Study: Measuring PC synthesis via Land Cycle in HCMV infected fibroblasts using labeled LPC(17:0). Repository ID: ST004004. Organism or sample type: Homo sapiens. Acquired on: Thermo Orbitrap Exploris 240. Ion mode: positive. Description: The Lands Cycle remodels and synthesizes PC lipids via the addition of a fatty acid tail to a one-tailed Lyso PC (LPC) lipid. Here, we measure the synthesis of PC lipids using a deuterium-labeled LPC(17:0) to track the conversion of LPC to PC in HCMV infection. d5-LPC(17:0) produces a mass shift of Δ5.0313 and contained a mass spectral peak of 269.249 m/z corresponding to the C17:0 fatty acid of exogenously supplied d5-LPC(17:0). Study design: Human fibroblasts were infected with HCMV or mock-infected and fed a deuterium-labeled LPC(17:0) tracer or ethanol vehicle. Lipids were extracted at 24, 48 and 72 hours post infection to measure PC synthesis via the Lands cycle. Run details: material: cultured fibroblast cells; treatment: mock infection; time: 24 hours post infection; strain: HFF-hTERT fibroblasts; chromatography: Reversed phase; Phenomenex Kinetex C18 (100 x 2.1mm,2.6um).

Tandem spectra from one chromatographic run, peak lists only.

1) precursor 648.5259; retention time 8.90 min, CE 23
252.2682|27; 264.2685|481; 282.2794|60; 612.6075|63; 630.6178|225; 648.5248|999

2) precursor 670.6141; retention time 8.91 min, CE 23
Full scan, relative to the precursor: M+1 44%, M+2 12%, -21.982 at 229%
670.6097|999

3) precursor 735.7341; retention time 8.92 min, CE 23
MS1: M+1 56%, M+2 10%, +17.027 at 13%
88.1123|51; 184.0733|999; 185.0769|126; 202.0890|50; 630.6196|35

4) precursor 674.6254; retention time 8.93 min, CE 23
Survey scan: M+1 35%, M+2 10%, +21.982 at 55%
264.2685|999; 265.2722|48; 326.2862|150; 612.6075|126; 656.6205|57; 674.6255|435

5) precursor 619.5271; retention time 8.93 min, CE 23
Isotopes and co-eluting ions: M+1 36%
619.5302|999

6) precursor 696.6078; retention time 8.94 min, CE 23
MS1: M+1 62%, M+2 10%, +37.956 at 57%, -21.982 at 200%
696.6073|999

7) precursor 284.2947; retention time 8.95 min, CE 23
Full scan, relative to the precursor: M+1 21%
284.2947|999

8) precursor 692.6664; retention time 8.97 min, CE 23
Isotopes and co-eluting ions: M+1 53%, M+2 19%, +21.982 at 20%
184.0733|496; 186.9743|180; 264.2681|999; 389.3063|191; 612.6085|355; 630.6192|539;
674.6266|272

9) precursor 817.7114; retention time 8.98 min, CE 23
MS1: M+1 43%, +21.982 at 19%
184.0731|999; 185.0768|145; 186.0776|33; 633.5796|69

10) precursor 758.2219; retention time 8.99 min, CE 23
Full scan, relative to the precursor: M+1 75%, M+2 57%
149.0452|49; 167.0555|56; 184.0733|999; 221.0847|53; 239.0952|81; 281.0509|162;
299.0618|422; 341.0186|47; 355.0705|167; 359.0287|170; 415.0369|176; 429.0886|290;
503.1068|218; 696.6097|47

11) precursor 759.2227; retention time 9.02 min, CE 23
184.0733|999; 281.0510|83; 299.0619|203; 300.0627|96; 355.0702|62; 356.0710|59;
359.0288|75; 360.0297|67; 415.0371|56; 416.0363|72; 429.0891|66; 430.0908|106;
503.1077|61; 504.1068|116

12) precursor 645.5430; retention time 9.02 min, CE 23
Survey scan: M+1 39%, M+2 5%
361.2726|5; 645.5419|999

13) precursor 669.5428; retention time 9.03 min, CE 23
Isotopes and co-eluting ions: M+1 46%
282.2785|5; 300.2892|7; 319.3030|6; 329.2448|8; 453.3929|8; 481.4236|5;
645.5862|7; 650.6432|10; 651.6467|70; 669.5422|999

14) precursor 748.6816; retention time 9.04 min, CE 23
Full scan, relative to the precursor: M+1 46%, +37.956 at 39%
95.0925|34; 102.1276|153; 133.0856|33; 184.0732|999; 185.0768|57; 344.3885|34

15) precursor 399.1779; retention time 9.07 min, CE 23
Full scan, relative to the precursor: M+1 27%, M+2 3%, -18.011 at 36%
116.1070|14; 127.1115|8; 134.1174|20; 135.1205|6; 155.1431|5; 202.0658|9;
338.7773|5; 380.3518|11; 381.3554|13; 399.1777|999

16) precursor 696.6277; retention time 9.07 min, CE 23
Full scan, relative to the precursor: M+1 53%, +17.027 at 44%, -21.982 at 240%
451.1322|5; 696.6258|999

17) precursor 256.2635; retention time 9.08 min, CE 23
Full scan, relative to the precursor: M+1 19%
256.1867|7; 256.2632|999

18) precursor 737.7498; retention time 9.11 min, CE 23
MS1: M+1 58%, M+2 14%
110.9879|677; 160.9301|606; 184.0734|999; 243.2637|639

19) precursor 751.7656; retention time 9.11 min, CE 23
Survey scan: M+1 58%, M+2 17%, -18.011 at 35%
82.0409|244; 88.1123|999; 96.0086|268; 133.0108|208; 202.0658|429; 202.0889|536;
212.8524|259; 226.0059|241; 298.0596|267; 355.4113|239; 555.3268|300

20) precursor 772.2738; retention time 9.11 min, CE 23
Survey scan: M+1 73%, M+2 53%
85.0393|44; 149.0450|107; 167.0551|84; 184.0734|999; 202.0890|78; 221.0846|417;
225.0431|149; 239.0950|525; 295.1032|531; 299.0618|165; 313.1141|75; 355.0741|51;
369.1220|478; 528.1285|45

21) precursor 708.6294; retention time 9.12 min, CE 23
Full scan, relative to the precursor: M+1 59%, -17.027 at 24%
83.9195|595; 90.1156|739; 91.0104|610; 184.0740|999; 231.1361|682; 233.8602|563;
263.9203|621; 299.0091|723

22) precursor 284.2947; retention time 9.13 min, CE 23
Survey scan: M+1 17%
284.2946|999

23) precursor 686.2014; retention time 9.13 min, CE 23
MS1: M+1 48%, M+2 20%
225.0432|123; 239.0955|118; 297.1007|86; 343.0156|103; 355.0695|329; 356.0713|207;
357.0671|417; 359.0281|288; 360.0309|107; 361.0274|221; 429.0878|508; 430.0895|538;
431.0869|999; 686.2044|96

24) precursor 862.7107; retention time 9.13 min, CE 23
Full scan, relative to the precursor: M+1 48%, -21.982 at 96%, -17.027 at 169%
91.1087|9; 92.1087|9; 98.9531|8; 184.0738|21; 207.9982|11; 265.8776|9;
677.5452|12; 696.9928|10; 740.3171|9; 775.5245|45; 862.7108|999

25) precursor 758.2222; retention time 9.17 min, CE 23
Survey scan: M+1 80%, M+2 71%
149.0451|67; 167.0552|58; 184.0733|999; 221.0845|101; 239.0950|162; 281.0518|246;
295.1038|65; 299.0617|634; 341.0180|113; 355.0695|288; 359.0287|241; 415.0365|315;
429.0885|395; 503.1068|387

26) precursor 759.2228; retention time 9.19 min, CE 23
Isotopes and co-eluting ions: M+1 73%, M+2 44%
184.0732|999; 185.0774|58; 239.0955|60; 281.0509|91; 299.0615|267; 300.0625|102;
355.0701|84; 356.0707|72; 359.0290|73; 415.0367|63; 416.0358|83; 429.0887|76;
430.0889|164; 504.1059|110

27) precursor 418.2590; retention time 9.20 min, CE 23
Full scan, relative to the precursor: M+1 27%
134.9972|865; 172.1524|943; 197.9329|999

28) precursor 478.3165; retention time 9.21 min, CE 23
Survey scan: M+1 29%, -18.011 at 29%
64.0233|467; 64.0254|532; 79.0817|449; 109.9511|485; 115.9207|571; 200.2129|483;
202.0891|999; 212.9203|463; 301.7439|623; 314.3797|500; 380.0953|498

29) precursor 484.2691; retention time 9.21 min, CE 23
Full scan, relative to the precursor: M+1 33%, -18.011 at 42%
89.0594|127; 107.9667|114; 132.8535|73; 133.0859|182; 266.1091|66; 399.1790|85;
400.7206|71; 467.3584|83; 484.2740|999

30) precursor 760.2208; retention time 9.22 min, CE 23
184.0732|999; 299.0611|38

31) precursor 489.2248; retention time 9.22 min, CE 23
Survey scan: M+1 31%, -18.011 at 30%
237.8021|12; 376.9517|15; 377.1865|27; 388.3816|15; 433.2497|27; 489.2250|999

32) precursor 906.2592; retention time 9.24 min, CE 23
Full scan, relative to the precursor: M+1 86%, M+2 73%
184.0733|199; 221.0842|214; 225.0426|123; 239.0947|227; 281.0517|137; 295.1027|97;
299.0618|314; 341.0181|107; 355.0700|939; 359.0287|325; 415.0360|110; 429.0886|999;
837.6840|100; 838.6841|80

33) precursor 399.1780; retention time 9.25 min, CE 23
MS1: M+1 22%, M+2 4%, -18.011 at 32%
116.1070|15; 127.1120|5; 134.1175|16; 380.3528|8; 381.3559|18; 399.1777|999

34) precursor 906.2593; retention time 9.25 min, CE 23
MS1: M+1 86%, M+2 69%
184.0735|999; 221.0847|279; 239.0954|276; 299.0624|275; 355.0699|609; 356.0705|609;
357.0676|532; 359.0289|223; 360.0298|218; 361.0267|150; 429.0886|601; 430.0895|438;
431.0871|619; 432.0870|250

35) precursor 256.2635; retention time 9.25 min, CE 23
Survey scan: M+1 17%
256.1864|8; 256.2632|999

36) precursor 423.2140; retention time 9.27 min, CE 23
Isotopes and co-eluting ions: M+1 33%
79.9669|17; 89.0596|36; 96.0490|18; 117.8592|17; 123.8452|19; 136.8670|17;
200.0624|21; 304.0098|21; 390.8522|17; 423.2140|999

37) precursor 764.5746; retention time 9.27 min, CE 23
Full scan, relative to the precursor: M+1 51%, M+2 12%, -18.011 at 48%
85.1013|38; 102.1276|999; 123.0082|33; 161.8399|31; 163.8763|33; 180.0018|37;
184.0739|59; 209.8977|34; 347.2936|34; 370.3553|34; 462.8519|38; 579.5303|77;
607.3879|176; 663.4528|192

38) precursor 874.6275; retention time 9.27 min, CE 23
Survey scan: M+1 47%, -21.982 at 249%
102.1277|6; 140.1358|5; 184.0731|11; 185.9911|6; 194.8374|6; 343.7033|6;
391.8022|6; 451.1087|5; 469.6857|6; 575.9667|6; 689.6428|117; 794.0193|6;
815.5928|22; 874.6266|999

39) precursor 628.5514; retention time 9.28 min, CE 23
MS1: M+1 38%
86.5845|999; 87.5290|721; 90.7673|790; 124.3708|716; 215.5710|763; 233.4660|747;
508.1386|780; 617.7406|672

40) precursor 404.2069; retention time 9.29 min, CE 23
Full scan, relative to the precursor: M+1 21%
52.3439|817; 55.6937|740; 60.1582|936; 69.2216|999; 75.1629|868; 92.8390|814;
95.7121|765; 114.4650|811; 127.2313|761; 131.3181|717; 153.7354|762; 154.5452|704;
172.7391|825; 275.6214|765

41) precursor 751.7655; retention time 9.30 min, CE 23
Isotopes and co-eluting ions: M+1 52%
88.1123|999; 103.0379|381; 214.8547|323; 228.2316|334; 264.2676|463; 294.3597|339;
309.0274|311; 632.6332|751; 698.9170|428

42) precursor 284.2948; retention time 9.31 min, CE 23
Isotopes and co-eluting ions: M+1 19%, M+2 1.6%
284.2946|999

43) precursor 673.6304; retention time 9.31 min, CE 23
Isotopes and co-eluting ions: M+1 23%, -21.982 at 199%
672.6260|33; 673.6292|999

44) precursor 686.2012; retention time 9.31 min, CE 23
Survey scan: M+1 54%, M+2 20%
202.0657|105; 225.0427|107; 239.0956|146; 295.1036|106; 355.0704|371; 356.0708|206;
357.0673|313; 359.0283|218; 360.0301|145; 361.0259|233; 429.0879|621; 430.0892|460;
431.0867|999; 686.2037|211

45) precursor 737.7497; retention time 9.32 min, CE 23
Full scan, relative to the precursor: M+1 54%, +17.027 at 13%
132.0763|740; 138.0600|736; 184.0739|731; 210.0829|999; 286.9500|782; 291.0046|728;
295.0865|759; 313.3658|767; 323.8580|763; 694.6393|881

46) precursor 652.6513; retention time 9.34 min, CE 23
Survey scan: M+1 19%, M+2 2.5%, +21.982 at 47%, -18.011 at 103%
71.9820|322; 159.0931|289; 202.0891|641; 259.0339|320; 264.2684|426; 265.2725|792;
266.2747|438; 617.6317|436; 635.6441|999

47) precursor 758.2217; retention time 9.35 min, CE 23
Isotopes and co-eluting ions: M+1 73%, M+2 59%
184.0733|999; 221.0846|99; 239.0947|157; 281.0511|288; 299.0615|699; 341.0184|85;
355.0702|277; 359.0284|236; 415.0366|285; 429.0890|433; 503.1072|451; 672.6265|261;
673.6288|132; 698.6258|106

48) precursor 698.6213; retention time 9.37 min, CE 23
102.1275|999; 221.0845|378; 239.0945|377

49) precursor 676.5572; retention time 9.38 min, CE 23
264.2686|364; 265.2715|13; 282.2797|23; 326.2862|29; 614.6218|21; 640.6396|28;
658.6494|113; 676.5568|999

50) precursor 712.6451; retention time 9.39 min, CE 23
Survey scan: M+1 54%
88.1124|247; 106.9449|92; 109.0801|107; 130.8961|112; 276.0968|104; 424.1591|101;
432.8870|118; 473.7482|105; 712.6382|999

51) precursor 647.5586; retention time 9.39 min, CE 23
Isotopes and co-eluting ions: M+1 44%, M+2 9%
647.5601|999

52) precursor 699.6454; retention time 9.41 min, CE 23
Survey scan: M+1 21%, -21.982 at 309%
102.1276|20; 104.9159|5; 205.8879|6; 240.0924|5; 256.2238|5; 295.1017|6;
296.1042|7; 370.1251|6; 464.5266|5; 643.5858|8; 699.6447|999

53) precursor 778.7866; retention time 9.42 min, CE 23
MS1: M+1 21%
82.9454|519; 102.1279|999; 184.0741|561; 256.9782|544; 445.1555|693; 654.6133|704;
659.6445|541; 732.5135|964

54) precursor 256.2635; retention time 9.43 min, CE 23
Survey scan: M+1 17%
256.2632|999

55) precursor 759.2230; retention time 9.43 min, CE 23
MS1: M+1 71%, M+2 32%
184.0733|999; 281.0511|126; 282.0515|58; 299.0619|318; 300.0616|142; 355.0701|139;
356.0709|86; 359.0287|78; 415.0374|77; 416.0377|103; 429.0887|119; 430.0899|173;
503.1090|88; 504.1081|180

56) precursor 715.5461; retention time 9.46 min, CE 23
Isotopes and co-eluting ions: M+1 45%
90.9770|62; 127.8771|64; 141.0293|58; 359.3913|66; 647.5591|999; 715.5501|337

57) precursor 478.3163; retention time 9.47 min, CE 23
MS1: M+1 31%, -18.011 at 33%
169.0506|950; 240.9904|808; 311.0822|999; 345.2069|938; 410.2992|945

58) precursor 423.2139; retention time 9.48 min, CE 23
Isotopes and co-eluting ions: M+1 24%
53.0665|19; 57.0699|19; 77.8854|20; 89.0598|21; 123.1160|21; 215.1458|18;
248.0813|16; 328.8530|17; 410.3712|23; 423.2139|999

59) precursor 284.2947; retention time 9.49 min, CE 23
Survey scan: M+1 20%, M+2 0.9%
284.2947|999

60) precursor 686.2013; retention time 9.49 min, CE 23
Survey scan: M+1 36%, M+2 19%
202.0892|104; 221.0848|89; 239.0949|129; 355.0696|285; 356.0706|154; 357.0670|272;
359.0296|99; 360.0289|118; 361.0266|241; 429.0887|431; 430.0881|332; 431.0866|999;
643.5878|90; 686.2027|207

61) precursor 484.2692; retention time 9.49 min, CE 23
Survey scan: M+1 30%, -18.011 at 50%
71.9354|95; 150.0867|76; 209.1178|92; 399.1784|131; 467.3598|106; 484.2745|999

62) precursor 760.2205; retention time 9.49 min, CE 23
184.0732|999; 299.0615|50

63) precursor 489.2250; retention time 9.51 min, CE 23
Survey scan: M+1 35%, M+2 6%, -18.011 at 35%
98.8917|14; 105.9625|17; 166.8919|13; 169.8896|15; 226.2433|16; 377.1883|23;
400.9839|18; 412.2836|16; 433.2518|26; 489.2255|999

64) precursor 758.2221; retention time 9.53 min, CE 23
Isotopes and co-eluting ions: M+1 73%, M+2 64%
149.0450|119; 167.0558|74; 184.0733|999; 221.0848|113; 225.0432|100; 239.0954|146;
281.0507|307; 299.0617|820; 341.0190|76; 355.0702|334; 359.0281|286; 415.0368|391;
429.0886|442; 503.1072|451

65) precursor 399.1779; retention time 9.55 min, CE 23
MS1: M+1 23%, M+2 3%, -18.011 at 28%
106.1298|616; 111.8715|614; 170.8749|557; 362.2668|566; 399.1772|999

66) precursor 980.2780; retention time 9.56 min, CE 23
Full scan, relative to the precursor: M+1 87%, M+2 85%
149.0448|158; 221.0840|313; 225.0424|229; 239.0946|310; 281.0515|398; 295.1036|194;
299.0613|759; 341.0183|181; 355.0697|999; 359.0284|419; 369.1212|119; 415.0364|394;
429.0883|940; 503.1083|394

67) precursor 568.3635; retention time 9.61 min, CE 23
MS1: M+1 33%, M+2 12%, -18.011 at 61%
64.0420|537; 96.1024|491; 98.8757|474; 202.0892|999; 320.2061|525; 423.8286|508

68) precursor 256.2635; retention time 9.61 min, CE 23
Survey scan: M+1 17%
256.2633|999

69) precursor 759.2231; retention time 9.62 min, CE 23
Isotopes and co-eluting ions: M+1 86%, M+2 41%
184.0732|999; 281.0509|118; 282.0532|72; 299.0617|313; 300.0620|177; 355.0701|80;
356.0714|93; 359.0294|90; 360.0297|70; 415.0372|86; 416.0374|116; 429.0891|130;
430.0914|156; 504.1072|160

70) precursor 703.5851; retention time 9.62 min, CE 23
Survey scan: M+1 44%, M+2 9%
184.0733|63; 703.5842|999

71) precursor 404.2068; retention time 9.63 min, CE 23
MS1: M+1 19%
83.8852|731; 90.8811|899; 101.0922|596; 152.9443|696; 404.2052|999

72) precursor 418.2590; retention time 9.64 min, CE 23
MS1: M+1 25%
51.4871|999; 71.3776|769; 72.2782|757; 84.3192|724; 85.2570|904; 85.5267|804;
105.9774|865; 126.3212|705; 238.1242|796

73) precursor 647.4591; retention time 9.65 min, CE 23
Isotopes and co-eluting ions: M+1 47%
264.2685|11; 441.2919|12; 647.4588|999

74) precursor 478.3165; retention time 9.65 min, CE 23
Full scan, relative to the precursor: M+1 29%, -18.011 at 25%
66.8685|962; 67.7266|870; 96.3185|980; 100.8296|947; 103.1652|899; 114.1730|940;
114.6419|877; 121.1226|919; 160.0465|930; 172.9339|932; 216.6506|999

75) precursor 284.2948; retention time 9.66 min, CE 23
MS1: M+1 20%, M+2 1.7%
284.2946|999

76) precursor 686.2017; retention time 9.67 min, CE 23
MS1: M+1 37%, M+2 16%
239.0954|223; 299.0625|89; 341.0180|95; 343.0157|114; 355.0702|332; 356.0711|221;
357.0679|387; 359.0283|196; 360.0289|180; 361.0267|221; 429.0893|482; 430.0894|380;
431.0864|999; 686.2021|210

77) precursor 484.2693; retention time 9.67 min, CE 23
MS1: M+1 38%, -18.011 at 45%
78.0078|75; 89.0599|98; 133.0861|98; 203.8029|78; 238.2498|69; 321.8526|72;
384.2393|74; 399.1766|128; 424.1732|83; 460.2626|89; 467.3586|210; 484.2749|999

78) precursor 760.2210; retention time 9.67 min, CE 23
184.0733|999; 299.0612|72; 417.0361|36; 431.0881|31; 505.1067|39

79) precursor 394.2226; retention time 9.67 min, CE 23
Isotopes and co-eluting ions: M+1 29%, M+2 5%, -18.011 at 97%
103.0972|849; 114.1278|777; 136.1710|872; 138.8943|812; 139.9006|885; 200.0983|764;
272.1844|715; 286.7830|938; 337.7920|999

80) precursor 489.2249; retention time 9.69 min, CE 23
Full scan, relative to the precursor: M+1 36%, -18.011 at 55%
121.1271|15; 156.0800|15; 215.0986|12; 243.2328|17; 377.1877|32; 384.1534|15;
418.9965|24; 433.2503|32; 489.2253|999

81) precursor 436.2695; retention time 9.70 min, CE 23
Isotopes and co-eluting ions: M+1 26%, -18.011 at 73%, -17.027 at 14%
64.9597|783; 71.0216|745; 74.0058|797; 79.1137|895; 91.0660|999; 382.9767|996

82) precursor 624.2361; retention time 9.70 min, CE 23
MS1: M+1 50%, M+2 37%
76.1062|622; 91.0269|699; 221.0853|902; 239.0942|999; 257.3078|678; 306.7432|646;
341.4203|664; 349.8930|654

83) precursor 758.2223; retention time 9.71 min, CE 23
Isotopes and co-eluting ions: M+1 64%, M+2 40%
149.0450|126; 167.0557|119; 184.0733|999; 221.0849|123; 239.0948|174; 281.0511|342;
299.0616|926; 341.0190|131; 355.0701|501; 359.0284|340; 415.0366|444; 429.0884|587;
503.1074|624; 758.2204|89

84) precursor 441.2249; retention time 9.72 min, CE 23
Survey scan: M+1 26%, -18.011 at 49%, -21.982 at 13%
62.0258|6; 139.9152|7; 143.0371|8; 154.0265|7; 202.0657|16; 323.8791|7;
334.7373|7; 373.6726|7; 389.8191|9; 421.4245|8; 441.2244|999

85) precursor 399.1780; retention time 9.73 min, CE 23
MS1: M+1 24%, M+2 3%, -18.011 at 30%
81.0699|9; 116.1069|14; 134.1174|18; 380.3517|5; 381.3558|11; 399.1777|999

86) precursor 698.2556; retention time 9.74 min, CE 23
102.1277|758; 221.0839|138; 239.0948|138; 283.8845|128; 295.1026|293; 355.9944|115;
369.1227|253; 397.3311|377; 425.3623|234; 481.4249|426; 509.4571|999; 537.4886|719;
596.7328|112; 612.9111|128

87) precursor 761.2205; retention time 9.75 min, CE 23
184.0732|999; 185.0770|44

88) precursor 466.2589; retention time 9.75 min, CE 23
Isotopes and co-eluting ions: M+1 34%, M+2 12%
112.9998|999; 228.1236|947; 267.1078|860; 387.2533|960

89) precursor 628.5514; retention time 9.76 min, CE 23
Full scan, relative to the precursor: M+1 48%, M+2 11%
110.8668|518; 202.0892|999; 269.3205|550; 313.9051|451; 485.3408|524; 556.0069|514

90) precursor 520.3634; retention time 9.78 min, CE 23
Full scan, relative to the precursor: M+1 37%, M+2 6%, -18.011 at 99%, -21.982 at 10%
64.0888|854; 238.9156|848; 283.0085|935; 309.0015|779; 355.7278|999; 371.7253|875;
463.5645|865

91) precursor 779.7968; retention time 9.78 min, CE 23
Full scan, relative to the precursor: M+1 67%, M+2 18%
144.8855|768; 184.0735|909; 186.2032|817; 238.0950|815; 279.7519|766; 447.8809|779;
477.8565|865; 482.0718|760; 660.6638|999; 685.1938|925
